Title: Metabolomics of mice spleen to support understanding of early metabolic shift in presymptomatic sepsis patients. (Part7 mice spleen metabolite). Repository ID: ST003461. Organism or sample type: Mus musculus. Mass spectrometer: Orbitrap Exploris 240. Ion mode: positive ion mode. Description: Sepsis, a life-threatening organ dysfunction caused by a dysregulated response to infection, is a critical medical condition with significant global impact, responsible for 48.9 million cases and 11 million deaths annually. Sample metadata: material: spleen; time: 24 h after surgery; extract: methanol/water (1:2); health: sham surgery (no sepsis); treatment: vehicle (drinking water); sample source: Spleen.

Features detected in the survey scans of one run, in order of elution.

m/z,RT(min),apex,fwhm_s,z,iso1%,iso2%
132.958,0.10,1.5e6,5,-,-,-
150.969,0.19,1.2e6,14,1,2,3
79.956,0.19,4.9e5,23,-,-,-
191.972,0.19,3.5e5,50,-,-,-
104.963,0.19,3.2e5,20,-,-,-
264.873,0.19,3.0e5,50,-,-,-
263.889,0.19,2.8e5,49,1,7,17
96.982,0.19,2.2e5,27,-,-,-
81.954,0.19,2.1e5,23,-,-,-
173.029,0.22,2.7e5,23,-,-,-
159.013,0.26,7.6e5,33,1,3,8
431.819,0.34,4.7e5,36,1,20,17
118.086,0.52,8.4e5,7,-,-,-
462.825,0.63,3.0e5,40,1,18,-
118.086,0.64,8.7e5,3,-,-,-
118.086,0.73,8.6e5,7,-,-,-
135.969,0.85,4.0e5,47,-,-,-
89.964,0.86,6.5e5,44,-,-,-
117.959,0.87,1.7e6,58,1,1,-
73.969,0.87,2.9e5,46,-,-,-
118.086,0.90,8.0e5,12,-,-,-
265.145,0.91,1.5e6,3,1,12,47
293.119,0.91,1.4e6,3,1,11,38
204.220,0.91,1.4e6,3,1,11,-
307.143,0.91,1.3e6,3,1,15,12
112.112,0.91,1.2e6,3,1,7,-
449.078,0.91,1.0e6,3,1,14,40
130.142,0.91,7.2e5,3,-,-,-
302.140,0.91,6.3e5,3,-,-,-
256.134,0.91,6.0e5,3,-,-,-
89.964,0.91,5.4e5,3,-,-,-
259.142,0.91,4.0e5,3,1,11,40
217.239,0.91,3.2e5,3,1,16,-
85.089,0.91,3.1e5,3,-,-,-
297.116,0.91,2.4e5,3,-,-,-
172.992,0.91,2.2e5,48,-,-,-
72.081,0.94,2.2e6,2,-,-,-
75.092,0.95,7.7e5,5,1,4,-
147.163,0.95,5.4e5,5,-,-,-
208.087,0.96,8.5e5,4,1,7,43
246.090,0.96,4.7e5,3,1,8,-
160.181,0.96,3.9e5,3,-,-,-
218.186,0.96,2.3e5,5,-,-,-
119.019,1.00,1.0e6,4,-,-,-
248.090,1.00,2.6e5,7,1,8,38
101.008,1.01,1.2e6,3,1,13,13
132.998,1.01,7.3e5,3,1,13,19
218.984,1.01,6.4e5,3,1,26,24
130.965,1.01,5.8e5,3,-,-,-
216.951,1.01,5.6e5,3,-,-,-
114.988,1.01,4.2e5,3,-,-,-
234.961,1.01,3.7e5,3,-,-,-
232.999,1.01,3.3e5,3,-,-,-
232.923,1.01,3.2e5,4,1,17,14
68.982,1.01,3.0e5,3,-,-,-
248.900,1.01,2.8e5,3,-,-,-
148.976,1.01,2.8e5,6,-,-,-
121.016,1.01,2.6e5,3,-,-,-
116.986,1.01,2.5e5,3,-,-,-
275.208,1.01,2.1e5,3,-,-,-
86.993,1.02,1.1e6,3,1,14,15
105.003,1.02,6.7e5,3,1,13,17
102.970,1.02,2.6e5,3,-,-,-
537.661,1.02,2.6e5,3,2,37,-
120.020,1.02,2.3e5,3,-,-,-
249.949,1.02,2.2e5,4,1,22,24
147.014,1.02,2.2e5,3,-,-,-
89.964,1.04,5.1e5,7,-,-,-
627.201,1.06,5.0e5,3,-,-,-
284.172,1.06,2.7e5,3,-,-,-
112.087,1.07,1.5e6,3,1,6,-
298.187,1.08,1.9e6,3,1,13,-
169.095,1.08,1.7e6,3,-,-,-
258.899,1.08,1.6e6,2,-,-,-
191.077,1.08,8.9e5,2,-,-,-
84.081,1.08,5.1e5,5,-,-,-
185.069,1.09,2.0e6,3,1,6,-
206.886,1.09,1.7e6,2,-,-,-
180.904,1.09,1.5e6,3,-,-,-
174.896,1.09,1.3e6,3,-,-,-
158.922,1.09,5.3e5,3,-,-,-
276.871,1.09,4.8e5,2,-,-,-
272.101,1.09,3.6e5,3,-,-,-
156.042,1.09,3.0e5,3,-,-,-
164.930,1.09,2.9e5,2,-,-,-
84.911,1.09,2.9e5,3,-,-,-
142.948,1.09,2.8e5,3,-,-,-
217.938,1.10,7.4e5,3,-,-,-
179.982,1.10,6.4e5,3,-,-,-
341.170,1.10,5.9e5,2,-,-,-
164.008,1.10,5.7e5,3,-,-,-
298.993,1.10,5.3e5,3,-,-,-
120.966,1.10,4.5e5,3,-,-,-
260.053,1.10,3.3e5,4,-,-,-
283.019,1.10,3.3e5,4,-,-,-
242.090,1.10,3.1e5,2,-,-,-
241.031,1.11,1.2e6,3,-,-,-
261.156,1.11,1.1e6,3,-,-,-
204.134,1.11,8.4e5,3,-,-,-
234.145,1.11,7.7e5,4,-,-,-
243.027,1.11,6.3e5,3,-,-,-
129.102,1.11,2.9e5,5,-,-,-
261.037,1.11,2.8e5,7,-,-,-
109.028,1.11,2.5e5,3,-,-,-
98.984,1.11,2.3e5,5,-,-,-
278.987,1.11,2.2e5,3,-,-,-
198.097,1.12,1.7e6,3,-,-,-
161.128,1.12,1.3e6,3,-,-,-
170.092,1.12,1.1e6,2,-,-,-
95.060,1.12,2.6e5,5,-,-,-
88.039,1.13,1.4e6,3,-,-,-
86.096,1.13,1.3e6,2,-,-,-
108.011,1.13,1.2e6,3,-,-,-
116.034,1.13,9.7e5,3,-,-,-
148.004,1.13,8.5e5,3,-,-,-
163.978,1.13,7.9e5,3,-,-,-
87.055,1.13,6.5e5,3,-,-,-
501.066,1.13,6.4e5,2,-,-,-
74.024,1.13,4.0e5,3,-,-,-
127.021,1.13,3.7e5,2,-,-,-
111.075,1.13,3.5e5,3,-,-,-
157.074,1.13,2.7e5,3,-,-,-
222.029,1.14,2.0e6,3,1,6,-
113.000,1.14,1.7e6,3,-,-,-
262.140,1.14,1.7e6,3,1,12,-
206.055,1.14,1.1e6,3,-,-,-
125.000,1.14,8.0e5,3,-,-,-
193.082,1.14,6.1e5,3,-,-,-
196.968,1.14,5.6e5,3,-,-,-
197.952,1.14,2.4e5,3,-,-,-
216.063,1.15,2.1e6,3,1,8,-
198.053,1.15,5.8e5,3,-,-,-
283.998,1.15,4.1e5,3,-,-,-
262.176,1.15,3.1e5,3,-,-,-
401.216,1.15,2.8e5,3,-,-,-
248.161,1.17,1.8e6,5,1,10,-
220.093,1.17,1.0e6,3,-,-,-
272.089,1.17,5.3e5,3,-,-,-
110.027,1.17,4.5e5,3,-,-,-
262.151,1.18,1.3e6,3,-,-,-
163.071,1.18,6.4e5,3,-,-,-
189.980,1.18,2.8e5,3,-,-,-
203.066,1.18,2.7e5,3,-,-,-
257.125,1.19,2.0e6,3,-,-,-
250.122,1.19,1.6e6,3,-,-,-
248.088,1.19,3.0e5,5,-,-,-
104.107,1.19,2.9e5,4,-,-,-
74.060,1.20,2.0e6,3,-,-,-
177.087,1.20,1.9e6,3,-,-,-
204.098,1.20,4.4e5,3,-,-,-
159.076,1.20,3.2e5,4,-,-,-
116.071,1.21,1.1e6,3,-,-,-
158.092,1.21,9.9e5,3,-,-,-
176.116,1.21,8.0e5,3,-,-,-
221.077,1.21,7.9e5,5,-,-,-
247.058,1.21,7.7e5,3,-,-,-
157.108,1.21,3.9e5,3,-,-,-
76.076,1.21,2.8e5,3,-,-,-
441.176,1.21,2.6e5,3,-,-,-
102.091,1.21,2.1e5,4,-,-,-
102.055,1.22,1.6e6,4,-,-,-
192.123,1.22,1.5e6,3,-,-,-
191.066,1.22,6.4e5,3,-,-,-
125.001,1.22,5.7e5,3,-,-,-
203.086,1.22,5.3e5,8,-,-,-
153.092,1.22,5.0e5,3,-,-,-
533.258,1.22,4.0e5,3,-,-,-
358.035,1.22,3.6e5,3,-,-,-
271.104,1.22,2.0e5,4,-,-,-
140.143,1.22,2.0e5,3,-,-,-
283.110,1.23,1.7e6,3,-,-,-
84.044,1.23,1.7e6,5,-,-,-
198.124,1.23,8.1e5,3,-,-,-
198.097,1.23,6.6e5,5,-,-,-
247.986,1.23,6.6e5,3,-,-,-
124.087,1.23,5.8e5,3,-,-,-
332.193,1.23,5.6e5,3,-,-,-
349.032,1.23,3.3e5,3,-,-,-
166.114,1.23,2.6e5,3,-,-,-
234.108,1.24,1.2e6,3,1,9,-
207.098,1.24,1.1e6,3,-,-,-
104.071,1.24,7.4e5,3,-,-,-
335.193,1.25,1.9e6,3,-,-,-
160.097,1.25,4.9e5,3,-,-,-
290.146,1.25,4.9e5,2,-,-,-
161.128,1.26,1.4e6,3,-,-,-
122.027,1.26,1.0e6,3,-,-,-
144.102,1.26,7.4e5,3,-,-,-
249.072,1.26,7.2e5,3,-,-,-
285.119,1.26,3.8e5,3,-,-,-
289.162,1.28,9.9e5,3,-,-,-
180.087,1.28,4.2e5,6,-,-,-
244.093,1.28,3.3e5,3,-,-,-
235.165,1.29,8.2e5,3,-,-,-
203.053,1.29,7.4e5,3,-,-,-
205.082,1.29,6.2e5,3,-,-,-
303.178,1.29,4.5e5,3,-,-,-
219.027,1.29,3.7e5,3,-,-,-
73.969,1.29,3.5e5,26,-,-,-
145.050,1.29,2.4e5,5,-,-,-
217.082,1.30,5.1e5,3,-,-,-
176.103,1.30,4.1e5,3,-,-,-
233.063,1.30,2.6e5,4,-,-,-
244.165,1.31,3.2e5,3,-,-,-
166.053,1.31,3.0e5,3,-,-,-
189.087,1.31,2.9e5,4,-,-,-
241.129,1.31,2.0e5,2,-,-,-
173.042,1.32,9.1e5,3,-,-,-
186.087,1.32,6.8e5,3,-,-,-
168.087,1.32,3.9e5,3,-,-,-
318.202,1.32,3.8e5,3,-,-,-
118.061,1.32,3.1e5,3,-,-,-
164.128,1.32,2.7e5,2,-,-,-
247.153,1.32,2.3e5,3,-,-,-
146.081,1.32,2.3e5,5,-,-,-
204.098,1.33,7.7e5,3,1,9,-
262.103,1.33,7.6e5,4,1,9,-
203.223,1.33,4.6e5,6,1,12,-
69.045,1.33,3.2e5,4,-,-,-
126.055,1.33,3.0e5,3,-,-,-
133.050,1.33,2.5e5,3,-,-,-
150.076,1.33,2.1e5,3,-,-,-
186.076,1.34,1.2e6,3,-,-,-
244.079,1.34,1.1e6,3,-,-,-
201.087,1.34,8.7e5,3,-,-,-
260.053,1.34,8.5e5,3,1,11,6
222.097,1.34,7.8e5,3,-,-,-
235.092,1.34,7.3e5,3,-,-,-
159.076,1.34,6.2e5,7,1,7,-
138.055,1.34,4.6e5,3,-,-,-
240.096,1.34,4.2e5,3,-,-,-
168.066,1.34,4.0e5,3,-,-,-
256.069,1.34,2.8e5,3,-,-,-
370.074,1.35,2.3e5,3,-,-,-
87.044,1.36,1.3e6,3,-,-,-
86.060,1.36,7.2e5,3,-,-,-
110.071,1.36,4.9e5,2,-,-,-
290.146,1.38,9.1e5,3,-,-,-
69.045,1.38,4.9e5,3,-,-,-
192.979,1.38,2.3e5,4,-,-,-
172.167,1.39,8.1e5,3,-,-,-
111.148,1.39,7.0e5,3,-,-,-
173.092,1.39,3.2e5,3,-,-,-
202.078,1.40,2.0e6,4,1,11,-
275.135,1.40,1.7e6,3,1,11,-
117.959,1.40,1.3e6,19,-,-,-
102.091,1.40,1.0e6,3,-,-,-
69.137,1.40,9.4e5,3,-,-,-
85.028,1.40,8.2e5,3,-,-,-
191.103,1.40,6.9e5,3,-,-,-
332.274,1.40,6.6e5,3,-,-,-
163.110,1.40,6.0e5,3,-,-,-
203.086,1.40,5.8e5,3,-,-,-
88.076,1.40,4.2e5,6,-,-,-
257.124,1.40,3.2e5,3,-,-,-
188.176,1.41,1.8e6,3,1,13,-
69.045,1.41,9.9e5,5,-,-,-
263.087,1.41,6.8e5,2,-,-,-
245.077,1.41,5.8e5,5,-,-,-
89.964,1.41,5.5e5,12,-,-,-
247.042,1.42,4.9e5,3,-,-,-
235.092,1.43,1.8e6,3,1,8,-
289.187,1.43,8.8e5,3,1,13,-
103.039,1.43,7.6e5,3,-,-,-
177.087,1.43,6.5e5,3,-,-,-
76.076,1.43,3.0e5,3,-,-,-
237.054,1.43,2.5e5,2,-,-,-
114.091,1.43,2.3e5,43,-,-,-
390.210,1.43,2.0e5,3,-,-,-
347.192,1.44,2.4e5,3,-,-,-
230.113,1.44,2.3e5,4,-,-,-
278.128,1.46,1.4e6,3,-,-,-
205.082,1.46,1.1e6,3,1,8,-
221.113,1.46,8.4e5,3,-,-,-
382.182,1.46,5.2e5,2,1,14,-
391.182,1.46,3.9e5,3,-,-,-
183.074,1.46,2.4e5,3,-,-,-
260.053,1.46,2.0e5,5,-,-,-
337.161,1.47,1.5e6,3,-,-,-
222.097,1.47,8.1e5,5,1,10,-
244.079,1.47,6.1e5,5,1,8,-
71.068,1.47,5.4e5,3,-,-,-
215.995,1.47,5.2e5,3,-,-,-
162.076,1.47,2.6e5,3,-,-,-
276.119,1.48,3.1e5,3,-,-,-
262.103,1.48,2.3e5,3,-,-,-
120.066,1.49,2.0e6,2,1,5,-
204.087,1.49,1.2e6,6,1,9,-
186.076,1.50,5.9e5,6,1,9,-
138.055,1.50,5.0e5,4,1,8,-
173.042,1.50,3.5e5,2,-,-,-
118.086,1.51,1.3e6,16,-,-,-
247.042,1.51,2.3e5,3,-,-,-
176.128,1.51,2.2e5,3,-,-,-
447.068,1.53,4.3e5,2,-,-,-
102.055,1.54,1.0e6,2,1,5,-
224.113,1.54,8.8e5,3,1,7,-
206.102,1.54,2.3e5,3,-,-,-
263.146,1.55,2.1e6,3,-,-,-
218.113,1.55,1.7e6,3,1,8,-
203.103,1.55,1.6e6,2,1,9,-
161.092,1.55,1.6e6,3,-,-,-
187.071,1.55,8.6e5,3,1,9,-
427.095,1.55,8.5e5,2,-,-,-
133.074,1.55,8.4e5,3,-,-,-
162.956,1.55,6.3e5,3,-,-,-
144.102,1.55,5.8e5,3,-,-,-
375.224,1.55,5.6e5,2,-,-,-
205.082,1.55,5.6e5,3,-,-,-
194.048,1.55,5.4e5,3,-,-,-
130.086,1.55,4.9e5,3,-,-,-
262.103,1.55,4.7e5,3,-,-,-
272.172,1.55,4.4e5,2,-,-,-
134.027,1.55,4.1e5,2,-,-,-
252.163,1.55,3.8e5,2,-,-,-
87.055,1.55,3.5e5,3,-,-,-
130.050,1.55,3.2e5,3,-,-,-
129.102,1.55,3.0e5,3,-,-,-
235.092,1.55,3.0e5,3,-,-,-
428.176,1.55,3.0e5,2,-,-,-
248.124,1.55,2.9e5,3,-,-,-
201.632,1.55,2.7e5,3,-,-,-
377.203,1.55,2.5e5,2,-,-,-
248.160,1.55,2.5e5,2,-,-,-
286.105,1.55,2.5e5,2,-,-,-
163.940,1.55,2.4e5,3,-,-,-
317.193,1.55,2.3e5,2,-,-,-
190.132,1.55,2.2e5,3,-,-,-
172.108,1.55,2.1e5,3,-,-,-
252.144,1.55,2.0e5,4,-,-,-
249.108,1.56,2.3e6,3,-,-,-
276.119,1.56,1.8e6,3,1,10,21
148.060,1.56,1.6e6,3,-,-,-
231.097,1.56,1.5e6,3,-,-,-
244.165,1.56,1.4e6,3,-,-,-
200.103,1.56,9.9e5,3,1,9,-
276.192,1.56,9.9e5,3,-,-,-
227.114,1.56,8.8e5,3,-,-,-
250.085,1.56,4.8e5,3,-,-,-
80.049,1.56,4.1e5,12,-,-,-
173.092,1.56,3.0e5,3,-,-,-
74.060,1.56,2.8e5,4,-,-,-
244.129,1.57,5.9e5,3,1,10,-
260.197,1.57,4.9e5,3,1,13,-
237.135,1.57,2.3e5,3,-,-,-
156.077,1.57,2.2e5,5,-,-,-
215.016,1.58,6.3e5,4,-,-,-
193.064,1.58,3.2e5,4,-,-,-
126.022,1.59,2.0e5,3,-,-,-
186.106,1.61,6.2e5,4,1,9,-
232.092,1.61,3.0e5,4,-,-,-
283.169,1.62,2.9e5,4,2,22,-
277.103,1.63,1.5e6,4,1,11,-
259.092,1.63,1.1e6,4,1,11,-
84.044,1.64,6.6e5,5,1,4,-
217.118,1.66,9.3e5,3,1,9,-
288.228,1.68,7.7e5,4,1,14,-
217.068,1.68,2.0e5,3,-,-,-
74.096,1.70,7.8e5,9,1,11,-
260.172,1.70,5.3e5,4,1,9,-
275.171,1.70,3.5e5,3,1,10,-
194.048,1.71,2.7e5,4,-,-,-
74.096,1.73,2.0e6,3,1,5,-
89.964,1.74,5.9e5,25,-,-,-
264.873,1.74,2.3e5,14,1,5,-
73.969,1.75,3.5e5,21,-,-,-
127.073,1.75,2.6e5,3,-,-,-
302.067,1.76,5.0e5,3,-,-,-
204.147,1.76,4.7e5,3,-,-,-
232.129,1.79,2.2e6,3,1,10,-
147.076,1.79,1.5e6,3,1,5,-
90.055,1.79,8.9e5,3,-,-,-
133.061,1.79,2.6e5,3,-,-,-
169.058,1.79,2.5e5,3,-,-,-
173.092,1.80,3.9e5,3,-,-,-
402.669,1.81,6.0e5,3,2,35,-
399.144,1.81,5.1e5,3,1,17,-
250.809,1.81,5.0e5,2,3,40,-
402.165,1.81,2.1e5,2,-,-,-
235.119,1.82,2.0e5,3,-,-,-
253.129,1.83,1.4e6,3,1,11,-
218.011,1.83,6.8e5,3,1,7,8
289.085,1.83,4.2e5,3,-,-,-
405.155,1.83,4.2e5,3,-,-,-
255.098,1.83,2.6e5,3,1,12,-
123.055,1.83,2.3e5,5,-,-,-
204.098,1.84,8.4e5,3,1,9,-
290.182,1.84,8.3e5,3,1,12,-
431.236,1.84,6.6e5,3,-,-,-
347.199,1.84,6.2e5,3,2,40,-
187.071,1.84,6.1e5,3,-,-,-
170.045,1.84,2.6e5,2,-,-,-
278.153,1.85,2.1e6,3,1,12,4
317.193,1.85,8.4e5,3,1,12,-
199.069,1.85,5.8e5,3,-,-,-
159.076,1.85,5.5e5,3,-,-,-
90.055,1.85,5.0e5,5,-,-,-
226.080,1.85,2.6e5,4,-,-,-
145.061,1.85,2.4e5,3,-,-,-
80.049,1.86,2.0e6,13,-,-,-
